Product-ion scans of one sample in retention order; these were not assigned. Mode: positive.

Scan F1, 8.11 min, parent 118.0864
92.948/5, 118.085/100

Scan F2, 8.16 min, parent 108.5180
87.004/25, 88.022/25, 96.010/100, 98.016/25, 100.129/11, 104.040/30

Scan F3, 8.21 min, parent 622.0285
133.086/8, 168.135/5, 182.971/5, 191.150/5, 194.938/8, 226.937/8, 243.929/5, 247.932/8, 254.933/5, 255.014/7, 261.179/5, 270.005/6, 288.062/5, 289.937/9, 291.936/6, 393.972/9, 411.971/7, 465.167/7, 502.325/5, 540.013/16, 559.177/8, 560.051/8, 589.947/6, 592.502/6, 607.268/5, 619.268/5, 619.431/10, 622.031/100

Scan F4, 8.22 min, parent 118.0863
113.963/4, 118.087/100

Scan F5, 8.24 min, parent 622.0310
95.086/5, 167.007/4, 185.021/4, 211.139/4, 245.910/5, 249.003/5, 250.936/4, 257.103/4, 288.917/4, 316.838/4, 320.114/4, 321.104/10, 321.148/100, 322.149/32, 323.262/5, 371.962/4, 434.038/4, 438.995/4, 455.990/5, 477.991/6, 502.927/5, 526.979/4, 540.008/6, 557.285/5, 558.021/5, 617.336/4, 620.394/4, 622.027/69

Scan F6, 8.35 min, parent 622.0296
137.098/8, 149.943/6, 167.931/6, 183.948/6, 227.991/5, 247.932/6, 267.939/6, 268.199/6, 289.942/8, 292.019/5, 323.016/10, 353.979/6, 413.973/7, 415.979/6, 419.185/5, 462.266/9, 475.982/7, 477.953/5, 477.988/7, 538.028/7, 539.995/10, 556.753/8, 559.742/6, 619.027/7, 619.380/14, 619.447/16, 620.410/5, 622.026/100

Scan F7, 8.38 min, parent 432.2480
80.949/11, 81.067/9, 85.025/9, 121.099/7, 131.002/9, 161.133/10, 187.071/10, 188.913/7, 205.022/8, 221.111/9, 222.952/7, 226.953/9, 255.056/8, 269.099/10, 272.994/10, 302.143/9, 331.141/7, 332.178/8, 367.182/12, 373.169/8, 379.193/13, 381.198/11, 382.072/9, 385.199/16, 408.197/9, 421.778/11, 430.739/12, 432.249/100

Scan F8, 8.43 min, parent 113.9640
90.949/16, 92.951/13, 108.956/9, 113.963/100

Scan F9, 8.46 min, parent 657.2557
377.344/3, 427.169/3, 439.146/3, 441.192/8, 442.191/5, 443.190/5, 453.129/4, 467.177/9, 468.172/13, 469.184/8, 472.183/5, 475.389/3, 481.145/8, 481.185/3, 487.168/4, 496.166/10, 510.175/4, 569.239/11, 570.249/5, 571.227/6, 597.236/38, 598.243/29, 599.234/8, 600.239/3, 626.233/4, 629.258/7, 630.255/4, 657.260/100

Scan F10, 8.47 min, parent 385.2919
271.023/5, 295.079/8, 297.089/6, 308.090/8, 338.891/6, 341.205/11, 348.950/7, 349.284/6, 355.053/6, 357.847/5, 366.129/15, 385.296/100

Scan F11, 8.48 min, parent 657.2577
441.194/7, 442.192/8, 453.152/10, 454.161/4, 467.176/7, 468.184/10, 469.183/8, 470.182/6, 480.178/3, 481.156/6, 482.160/6, 495.171/8, 496.172/9, 497.178/6, 509.182/4, 513.218/3, 541.213/4, 569.243/27, 570.238/16, 571.242/4, 597.236/77, 598.237/39, 599.239/16, 600.242/6, 625.240/4, 629.257/8, 631.262/4, 657.256/100

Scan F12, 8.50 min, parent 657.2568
440.138/5, 440.182/7, 441.192/8, 442.204/5, 453.165/7, 467.173/9, 468.187/14, 469.183/10, 481.155/6, 487.211/4, 496.169/12, 513.177/3, 514.214/6, 553.203/4, 557.237/3, 569.239/17, 570.241/10, 571.251/4, 596.247/4, 597.156/4, 597.233/69, 598.242/23, 599.238/20, 600.237/5, 629.251/4, 629.291/4, 654.308/3, 657.261/100

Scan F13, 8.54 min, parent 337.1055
157.140/9, 213.983/9, 240.091/4, 242.818/3, 250.951/3, 257.968/6, 266.985/5, 294.907/5, 312.075/5, 327.892/10, 335.269/10, 337.103/100

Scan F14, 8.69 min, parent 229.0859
114.973/8, 118.941/5, 133.966/8, 145.099/10, 147.046/13, 156.090/11, 163.941/10, 175.034/7, 176.012/7, 181.948/16, 185.061/11, 186.951/9, 186.984/9, 187.040/16, 187.074/13, 189.117/7, 204.963/9, 205.034/7, 211.094/6, 214.064/10, 222.946/6, 229.084/100

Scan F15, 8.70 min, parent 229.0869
74.950/7, 105.936/6, 114.972/4, 117.072/2, 117.927/6, 128.956/6, 131.051/19, 141.955/4, 159.043/7, 163.943/6, 163.988/5, 171.045/4, 172.979/7, 173.058/4, 175.036/22, 185.109/6, 186.952/6, 186.982/5, 187.038/13, 188.094/3, 188.175/7, 199.038/9, 200.085/4, 204.958/5, 210.969/5, 213.057/9, 217.066/3, 229.088/100

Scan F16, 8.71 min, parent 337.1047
81.069/7, 117.999/6, 118.974/6, 147.049/11, 203.035/100, 204.032/10, 221.015/4, 229.151/4, 242.049/5, 247.046/7, 261.187/6, 268.046/5, 283.816/6, 288.916/4, 294.310/4, 294.893/7, 301.289/7, 305.243/6, 314.881/4, 316.921/7, 335.131/5, 337.104/98

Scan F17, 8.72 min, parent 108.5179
87.005/100, 96.004/21, 98.013/35

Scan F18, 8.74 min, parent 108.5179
87.004/100, 98.015/66, 105.017/38

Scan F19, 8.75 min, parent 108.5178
86.006/27, 87.007/47, 87.034/20, 96.009/100, 97.012/29, 98.015/24, 98.951/18

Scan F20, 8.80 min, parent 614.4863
89.061/19, 105.043/7, 132.988/8, 133.086/22, 134.091/13, 170.109/6, 181.100/8, 213.124/7, 217.154/6, 232.124/10, 265.156/6, 281.195/6, 283.257/9, 296.917/7, 365.148/8, 371.183/6, 376.855/7, 406.290/11, 413.844/9, 415.256/37, 416.259/8, 437.214/6, 457.478/8, 590.825/6, 595.771/8, 596.771/6, 597.451/11, 614.483/100

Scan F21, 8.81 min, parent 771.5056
133.103/5, 148.120/4, 159.118/4, 171.122/4, 211.154/5, 223.146/4, 229.203/4, 252.186/3, 279.199/3, 280.912/3, 287.236/4, 303.235/6, 311.239/4, 319.231/4, 351.268/4, 357.238/5, 391.297/7, 405.320/5, 449.330/3, 517.401/9, 539.356/5, 591.446/5, 609.453/100, 610.459/47, 611.460/6, 627.460/4, 763.584/3, 771.502/81

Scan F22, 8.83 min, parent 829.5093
132.090/3, 135.117/3, 173.132/3, 201.165/5, 241.050/5, 243.178/4, 291.091/3, 318.031/5, 333.244/7, 394.917/3, 414.794/4, 415.258/4, 480.046/4, 501.376/6, 535.292/18, 549.154/5, 551.306/5, 609.457/5, 610.453/5, 656.425/5, 687.682/4, 731.431/5, 777.480/6, 825.978/11, 826.036/4, 826.543/4, 826.969/4, 829.509/100

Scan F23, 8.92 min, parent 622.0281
121.101/8, 164.920/7, 165.052/6, 165.088/7, 263.959/5, 273.109/9, 288.931/6, 290.929/9, 311.946/8, 329.964/8, 353.124/8, 369.985/6, 415.958/7, 416.964/5, 431.989/7, 433.984/7, 446.192/6, 475.997/9, 491.246/7, 496.000/6, 504.771/8, 504.981/9, 539.958/6, 540.007/13, 558.013/6, 607.233/10, 620.405/9, 622.023/100

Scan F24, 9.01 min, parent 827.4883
106.072/6, 133.100/6, 135.001/5, 159.120/7, 288.090/4, 316.191/7, 335.215/5, 335.257/6, 357.915/4, 371.219/5, 405.200/5, 427.092/6, 435.129/6, 440.982/5, 449.113/4, 450.974/6, 465.328/5, 502.846/7, 507.361/5, 592.298/5, 608.435/8, 633.481/5, 655.623/5, 693.974/4, 695.968/6, 825.501/7, 825.963/28, 827.494/100

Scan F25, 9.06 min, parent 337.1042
99.983/4, 155.141/8, 159.984/4, 163.977/5, 181.087/6, 217.961/4, 235.917/3, 238.756/3, 247.922/4, 270.983/4, 296.071/12, 299.074/5, 313.060/4, 316.903/6, 321.191/5, 331.206/4, 337.105/100

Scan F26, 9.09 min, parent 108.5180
87.004/24, 96.011/13, 98.011/5, 98.512/100, 108.521/7

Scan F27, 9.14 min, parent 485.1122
83.018/2, 145.104/3, 182.056/3, 223.052/2, 225.060/3, 227.036/4, 228.023/2, 238.942/2, 265.054/3, 297.085/5, 299.059/5, 299.079/8, 300.068/5, 310.813/3, 320.121/3, 363.138/2, 371.217/4, 375.173/4, 385.017/3, 389.181/3, 400.746/5, 441.485/3, 443.764/3, 448.123/3, 450.027/2, 450.995/3, 482.437/4, 485.113/100

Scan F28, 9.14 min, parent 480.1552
144.964/10, 149.050/13, 166.094/9, 167.055/10, 223.062/100, 225.042/60, 227.017/18, 251.894/10, 269.972/10, 281.056/13, 283.047/10, 285.012/10, 297.082/62, 298.083/14, 299.056/51, 300.057/15, 354.890/10, 356.022/11, 356.103/13, 368.737/12, 371.096/38, 373.090/16, 399.221/10, 419.747/12, 434.741/11, 445.127/27, 447.534/13, 473.840/9

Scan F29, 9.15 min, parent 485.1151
101.072/6, 170.054/5, 214.841/7, 216.930/7, 225.034/5, 226.005/7, 227.050/7, 236.935/6, 262.021/6, 288.918/6, 301.059/8, 307.158/5, 310.833/6, 317.189/7, 339.299/8, 357.076/5, 358.068/5, 375.170/7, 400.225/6, 402.719/7, 406.824/6, 415.843/6, 430.231/7, 431.235/7, 440.845/7, 443.150/8, 482.321/9, 485.117/100

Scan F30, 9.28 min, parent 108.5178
83.060/32, 87.006/100, 96.012/69, 105.019/25, 107.014/35

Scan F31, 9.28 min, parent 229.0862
90.977/5, 105.936/5, 131.049/4, 153.956/5, 159.042/5, 163.964/4, 165.069/3, 173.064/4, 175.040/4, 179.951/6, 181.953/7, 186.952/14, 186.991/6, 187.043/6, 187.073/3, 201.058/6, 201.140/5, 204.976/8, 211.082/7, 229.089/100

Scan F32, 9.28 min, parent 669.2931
251.160/10, 269.799/10, 272.086/7, 279.149/15, 364.651/8, 443.165/8, 449.195/11, 467.254/9, 469.778/8, 482.244/8, 483.162/9, 534.232/9, 558.081/9, 567.307/8, 568.257/9, 571.297/15, 581.250/10, 583.303/8, 599.280/23, 601.277/10, 605.626/8, 609.265/100, 610.276/43, 611.274/11, 627.285/84, 628.283/39, 629.290/10, 669.293/84

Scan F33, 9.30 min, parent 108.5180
96.011/100, 98.015/61, 106.016/76

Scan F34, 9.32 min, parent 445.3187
133.107/3, 183.170/4, 201.184/5, 241.218/100, 242.219/15, 245.141/5, 334.114/4, 335.123/5, 403.189/10, 404.213/4, 427.309/13

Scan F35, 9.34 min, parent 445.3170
159.119/3, 181.167/3, 183.139/4, 187.096/11, 217.043/3, 241.216/100, 242.214/13, 256.867/4, 334.124/4, 335.121/6, 391.849/3, 403.109/4, 403.186/14, 417.035/5, 421.497/4, 427.297/7

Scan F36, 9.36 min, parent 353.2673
83.085/6, 95.089/5, 118.969/5, 122.102/5, 125.100/3, 135.083/6, 139.037/4, 144.999/6, 151.152/4, 167.138/6, 195.179/7, 221.915/3, 263.241/7, 280.259/17, 281.272/7, 293.269/6, 296.204/5, 319.102/4, 322.924/4, 331.115/4, 331.198/6, 331.323/7, 332.263/4, 332.847/4, 351.138/5, 351.177/5, 351.260/5, 353.264/100

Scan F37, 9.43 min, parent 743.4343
90.972/1, 133.105/3, 147.113/2, 207.149/2, 261.221/2, 281.173/2, 306.278/4, 307.292/1, 308.296/1, 335.265/4, 336.264/2, 337.269/2, 464.758/1, 465.180/3, 465.210/4, 482.793/1, 498.321/1, 519.307/3, 520.300/4, 542.393/3, 544.418/1, 569.034/1, 577.321/2, 586.784/1, 616.596/2, 634.026/1, 731.863/2, 743.435/100

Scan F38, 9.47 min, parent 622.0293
237.105/3, 238.144/3, 264.968/4, 291.864/4, 310.933/3, 334.048/4, 337.101/5, 393.967/8, 401.123/7, 404.770/4, 408.814/4, 415.977/6, 417.688/5, 419.126/3, 464.325/3, 504.373/5, 506.540/4, 525.064/4, 532.888/4, 533.262/4, 540.015/6, 543.958/4, 556.768/4, 556.941/5, 558.020/4, 566.416/5, 620.443/4, 622.031/100

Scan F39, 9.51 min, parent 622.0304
95.051/8, 132.986/7, 165.089/12, 169.005/7, 173.137/8, 183.956/7, 207.065/7, 245.939/10, 267.944/10, 274.936/6, 331.954/11, 336.252/7, 343.179/9, 353.819/6, 355.200/7, 391.016/6, 393.986/7, 403.148/6, 445.114/9, 496.777/8, 507.838/9, 519.990/6, 523.227/7, 542.217/7, 587.706/8, 600.278/9, 605.316/6, 622.031/100

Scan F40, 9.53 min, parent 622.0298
187.074/5, 207.068/6, 219.032/5, 243.942/8, 248.917/6, 252.151/6, 288.135/8, 310.942/5, 311.247/7, 334.256/6, 391.300/5, 393.961/10, 424.166/6, 442.056/6, 476.000/6, 491.299/7, 504.236/6, 533.300/6, 539.995/10, 555.024/7, 557.887/6, 561.289/9, 565.197/7, 568.165/8, 575.231/5, 593.058/8, 600.396/5, 622.029/100

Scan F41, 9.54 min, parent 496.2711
85.031/12, 87.042/12, 99.115/16, 140.969/13, 204.109/12, 233.032/11, 247.104/11, 249.257/13, 259.201/14, 261.025/12, 295.054/14, 317.179/12, 320.139/15, 334.165/12, 335.187/22, 338.245/12, 347.142/16, 351.191/14, 352.093/12, 381.200/16, 418.302/11, 432.217/11, 448.990/11, 486.451/16, 487.271/100, 487.682/11, 487.770/23, 488.760/21

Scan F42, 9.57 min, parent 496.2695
81.070/10, 133.084/12, 237.035/14, 239.162/14, 273.104/10, 277.222/17, 315.175/12, 316.147/12, 317.177/28, 333.173/20, 335.182/20, 336.196/16, 365.152/15, 384.907/10, 412.803/14, 415.220/12, 435.471/12, 437.292/10, 443.493/12, 448.079/11, 479.389/15, 481.393/11, 487.272/100, 487.766/56, 488.262/22, 489.701/11, 494.261/10, 496.274/65

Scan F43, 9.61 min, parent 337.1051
84.960/7, 153.990/4, 176.987/10, 201.007/7, 260.848/4, 265.048/8, 281.882/4, 313.870/6, 319.921/6, 320.967/6, 328.913/5, 335.155/6, 335.228/4, 337.104/100

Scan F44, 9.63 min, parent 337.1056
121.966/4, 151.032/6, 155.017/7, 182.985/5, 185.010/5, 189.005/4, 197.103/4, 203.018/12, 230.870/5, 246.851/4, 247.253/4, 257.885/5, 259.089/5, 263.158/3, 267.144/4, 288.892/6, 294.934/7, 308.892/5, 308.930/6, 316.125/7, 321.982/6, 337.103/100

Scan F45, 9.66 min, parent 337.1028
147.122/11, 183.011/5, 204.978/7, 264.930/8, 270.315/5, 274.827/5, 285.046/4, 288.864/8, 310.828/10, 326.905/7, 335.231/7, 335.269/10, 337.105/100

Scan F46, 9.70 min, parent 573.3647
95.015/8, 187.095/45, 191.139/5, 241.215/100, 242.219/26, 253.858/4, 265.137/7, 332.148/5, 351.838/6, 373.177/11, 373.224/8, 420.957/5, 427.301/19, 459.168/5, 475.780/5, 478.693/7, 484.677/5, 493.179/4, 495.255/5, 510.238/6, 523.670/4, 524.650/6, 526.130/10, 530.838/4, 541.503/9, 571.010/5, 571.126/8, 571.215/4

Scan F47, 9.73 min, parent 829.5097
93.071/3, 120.884/3, 158.995/3, 181.053/4, 227.131/5, 229.150/4, 291.202/4, 296.211/3, 315.101/3, 333.222/3, 335.256/8, 349.240/5, 392.215/4, 423.235/3, 511.276/3, 519.294/5, 520.291/3, 551.278/6, 563.268/3, 574.071/3, 610.453/3, 637.615/3, 688.442/3, 752.293/3, 825.961/4, 827.490/3, 827.971/4, 829.507/100

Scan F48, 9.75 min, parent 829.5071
81.077/5, 97.030/3, 151.146/4, 179.136/3, 183.008/3, 219.173/4, 228.872/4, 254.194/3, 287.852/4, 293.217/4, 335.260/13, 347.138/4, 349.206/4, 349.238/3, 351.244/4, 429.657/4, 507.400/6, 519.295/12, 578.944/3, 609.379/3, 610.471/4, 611.460/3, 629.472/4, 675.697/3, 745.002/3, 825.967/14, 827.971/4, 829.505/100

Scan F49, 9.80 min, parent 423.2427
87.049/17, 90.978/10, 93.068/15, 99.080/14, 137.098/14, 163.185/16, 181.059/11, 202.995/15, 226.957/14, 247.210/9, 260.930/14, 279.208/10, 283.061/12, 284.131/22, 291.951/12, 317.180/24, 320.860/17, 331.212/13, 335.199/19, 338.026/13, 347.209/11, 374.202/29, 374.701/20, 382.700/10, 385.192/19, 403.364/20, 421.232/14, 423.244/100

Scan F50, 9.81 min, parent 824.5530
83.088/15, 136.121/21, 227.129/20, 239.167/18, 269.172/18, 275.201/41, 333.201/17, 335.257/100, 336.268/22, 349.241/44, 350.236/20, 515.372/29, 519.284/20, 520.678/16, 526.384/18, 529.391/90, 530.377/22, 531.412/16, 535.381/15, 547.393/17, 609.436/17, 609.479/27, 610.459/24, 627.463/49, 628.442/16, 628.503/17, 666.598/15, 771.492/21

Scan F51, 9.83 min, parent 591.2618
241.003/3, 334.228/3, 337.199/3, 350.164/3, 409.888/3, 429.204/6, 444.241/4, 445.204/3, 452.747/3, 458.212/4, 459.221/3, 460.213/3, 460.250/3, 473.230/6, 475.237/4, 485.249/4, 485.697/3, 486.247/4, 487.247/17, 488.253/5, 518.220/3, 529.239/4, 531.233/6, 532.255/9, 576.265/3, 589.246/23, 589.300/4, 591.260/100

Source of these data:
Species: Citrus sinensis
Mass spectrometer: maXis 4G
Preparation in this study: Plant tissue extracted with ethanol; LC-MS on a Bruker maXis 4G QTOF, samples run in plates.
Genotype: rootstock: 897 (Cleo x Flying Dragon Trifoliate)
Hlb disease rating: 2
Material: Leaf
Strain: Ruby Red
Health: Survivor
Data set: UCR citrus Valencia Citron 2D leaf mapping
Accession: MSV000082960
